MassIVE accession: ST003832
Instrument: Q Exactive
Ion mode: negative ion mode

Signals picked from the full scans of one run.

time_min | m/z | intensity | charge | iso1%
7.81 | 87.045 | 6.5e4 | - | -
7.81 | 332.063 | 6.2e4 | - | -
7.81 | 152.981 | 5.9e4 | - | -
7.81 | 135.045 | 5.2e4 | - | -
7.81 | 563.108 | 5.1e4 | - | -
7.81 | 208.047 | 5.0e4 | - | -
7.81 | 441.051 | 4.8e4 | - | -
7.81 | 164.057 | 4.7e4 | - | -
7.81 | 90.028 | 4.5e4 | - | -
7.81 | 101.036 | 4.5e4 | - | -
7.81 | 216.032 | 4.4e4 | - | -
7.81 | 292.068 | 4.2e4 | - | -
7.81 | 379.081 | 3.8e4 | - | -
7.83 | 349.059 | 2.3e5 | - | -
7.84 | 468.105 | 3.2e5 | - | -
7.84 | 144.031 | 3.0e5 | - | -
7.84 | 405.061 | 1.2e5 | - | -
7.84 | 376.034 | 7.7e4 | - | -
7.84 | 145.061 | 5.7e4 | - | -
7.84 | 123.057 | 4.4e4 | - | -
7.86 | 421.079 | 8.2e4 | - | -
7.86 | 229.036 | 6.3e4 | - | -
7.86 | 403.062 | 5.4e4 | - | -
7.86 | 145.051 | 5.3e4 | - | -
7.86 | 313.005 | 5.1e4 | - | -
7.86 | 523.075 | 4.6e4 | - | -
7.86 | 159.067 | 4.5e4 | - | -
7.86 | 235.047 | 4.0e4 | - | -
7.86 | 222.992 | 3.9e4 | - | -
7.88 | 422.076 | 2.3e5 | - | -
7.89 | 330.048 | 3.7e5 | - | -
7.89 | 424.064 | 1.3e5 | - | -
7.89 | 376.101 | 1.1e5 | 1 | 20
7.89 | 96.978 | 7.2e4 | - | -
7.89 | 308.063 | 6.0e4 | - | -
7.89 | 239.141 | 4.3e4 | - | -
7.89 | 402.030 | 4.3e4 | - | -
7.89 | 202.036 | 4.2e4 | - | -
7.91 | 478.103 | 5.1e4 | - | -
7.91 | 103.999 | 4.2e4 | - | -
7.94 | 145.021 | 8.6e4 | - | -
7.94 | 191.013 | 7.7e4 | - | -
7.94 | 191.029 | 7.6e4 | - | -
7.94 | 132.030 | 4.5e4 | - | -
7.94 | 293.998 | 4.2e4 | - | -
7.96 | 378.038 | 5.5e4 | - | -
7.96 | 422.004 | 4.7e4 | - | -
7.96 | 112.988 | 4.7e5 | - | -
7.96 | 218.031 | 3.1e5 | - | -
7.96 | 371.048 | 2.6e5 | 1 | 21
7.96 | 210.034 | 2.1e5 | - | -
7.96 | 419.068 | 2.1e5 | 1 | 16
7.96 | 72.993 | 1.6e5 | - | -
7.96 | 386.035 | 1.5e5 | - | -
7.96 | 441.090 | 1.5e5 | 1 | 31
7.96 | 179.020 | 1.4e5 | - | -
7.96 | 382.064 | 1.3e5 | - | -
7.96 | 307.031 | 1.2e5 | - | -
7.96 | 389.057 | 1.2e5 | - | -
7.96 | 238.979 | 1.1e5 | - | -
7.96 | 291.036 | 1.0e5 | - | -
7.96 | 86.025 | 9.9e4 | - | -
7.96 | 397.044 | 9.4e4 | - | -
7.96 | 443.067 | 8.3e4 | - | -
7.96 | 423.041 | 7.4e4 | - | -
7.96 | 129.015 | 7.0e4 | - | -
7.96 | 331.050 | 6.3e4 | - | -
7.96 | 396.044 | 6.0e4 | - | -
7.96 | 262.029 | 5.8e4 | - | -
7.96 | 141.031 | 5.4e4 | - | -
7.96 | 190.951 | 5.1e4 | - | -
7.96 | 189.041 | 4.1e4 | - | -
7.96 | 409.064 | 3.8e4 | - | -
7.98 | 381.032 | 1.8e5 | 1 | 22
7.98 | 325.019 | 1.2e5 | - | -
7.98 | 281.016 | 6.7e4 | - | -
7.99 | 88.988 | 1.7e5 | - | -
7.99 | 91.022 | 1.2e5 | - | -
7.99 | 188.020 | 1.0e5 | - | -
7.99 | 217.017 | 9.9e4 | - | -
7.99 | 351.022 | 8.6e4 | - | -
7.99 | 104.035 | 6.4e4 | - | -
7.99 | 333.064 | 4.9e4 | - | -
7.99 | 333.047 | 4.2e4 | - | -
8.01 | 388.034 | 1.8e5 | - | -
8.01 | 387.019 | 1.2e5 | 1 | 28
8.01 | 118.999 | 1.1e5 | - | -
8.01 | 402.062 | 1.1e5 | - | -
8.01 | 185.112 | 1.0e5 | - | -
8.01 | 286.026 | 8.2e4 | - | -
8.01 | 372.039 | 7.8e4 | - | -
8.01 | 425.004 | 7.0e4 | - | -
8.01 | 341.013 | 6.7e4 | - | -
8.01 | 384.982 | 5.6e4 | - | -
8.01 | 145.061 | 5.5e4 | - | -
8.01 | 527.107 | 3.8e4 | - | -
8.04 | 165.020 | 2.2e5 | - | -
8.04 | 164.039 | 1.5e5 | - | -
8.04 | 250.987 | 1.3e5 | - | -
8.04 | 145.003 | 1.0e5 | - | -
